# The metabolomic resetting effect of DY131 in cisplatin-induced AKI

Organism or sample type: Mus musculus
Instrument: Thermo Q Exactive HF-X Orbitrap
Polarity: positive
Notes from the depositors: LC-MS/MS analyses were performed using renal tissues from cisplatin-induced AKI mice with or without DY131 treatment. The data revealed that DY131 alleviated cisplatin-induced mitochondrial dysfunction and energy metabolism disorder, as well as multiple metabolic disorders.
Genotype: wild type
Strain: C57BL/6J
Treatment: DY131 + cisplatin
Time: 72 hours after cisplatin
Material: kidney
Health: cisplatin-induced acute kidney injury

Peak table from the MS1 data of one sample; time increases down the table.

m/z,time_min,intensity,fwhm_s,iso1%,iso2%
891.6,8.99,3.4e4,4,-,-
478.8,8.99,2.0e4,4,-,-
225.2,9.02,9.9e4,9,-,-
218.1,9.02,7.5e4,4,-,-
163.1,9.02,3.0e4,85,-,-
260.2,9.03,3.6e5,5,14,-
288.3,9.03,1.8e5,7,-,-
209.2,9.03,5.6e4,8,-,-
165.0,9.05,2.4e5,15,-,-
434.7,9.05,2.0e5,4,-,-
435.2,9.05,7.3e4,5,-,-
263.0,9.05,1.6e4,28,-,-
195.1,9.06,3.1e4,8,-,-
325.2,9.06,3.0e4,18,-,-
312.2,9.08,2.9e4,5,-,-
144.1,9.10,1.0e5,6,-,-
491.8,9.10,8.7e4,4,-,-
427.7,9.11,1.1e5,4,-,-
236.1,9.11,6.9e4,12,-,-
428.2,9.11,5.7e4,5,-,-
256.3,9.11,2.9e4,6,-,-
278.1,9.11,1.8e4,49,-,-
294.2,9.11,1.6e4,96,-,-
259.1,9.11,1.5e4,43,-,-
385.7,9.13,1.8e5,4,-,-
152.1,9.13,9.1e4,172,-,-
386.2,9.13,6.5e4,5,-,-
419.3,9.13,3.3e4,91,-,-
217.1,9.13,2.6e4,33,-,-
311.2,9.13,2.2e4,11,-,-
193.6,9.13,1.9e4,4,-,-
380.9,9.13,1.5e4,52,-,-
216.6,9.13,1.3e4,5,-,-
204.1,9.13,1.2e4,32,-,-
193.1,9.14,7.1e4,7,-,-
337.1,9.14,6.6e4,89,17,-
224.1,9.14,5.1e4,64,-,-
289.3,9.14,4.4e4,8,-,-
117.1,9.14,3.1e4,28,-,-
267.1,9.14,1.3e4,45,-,-
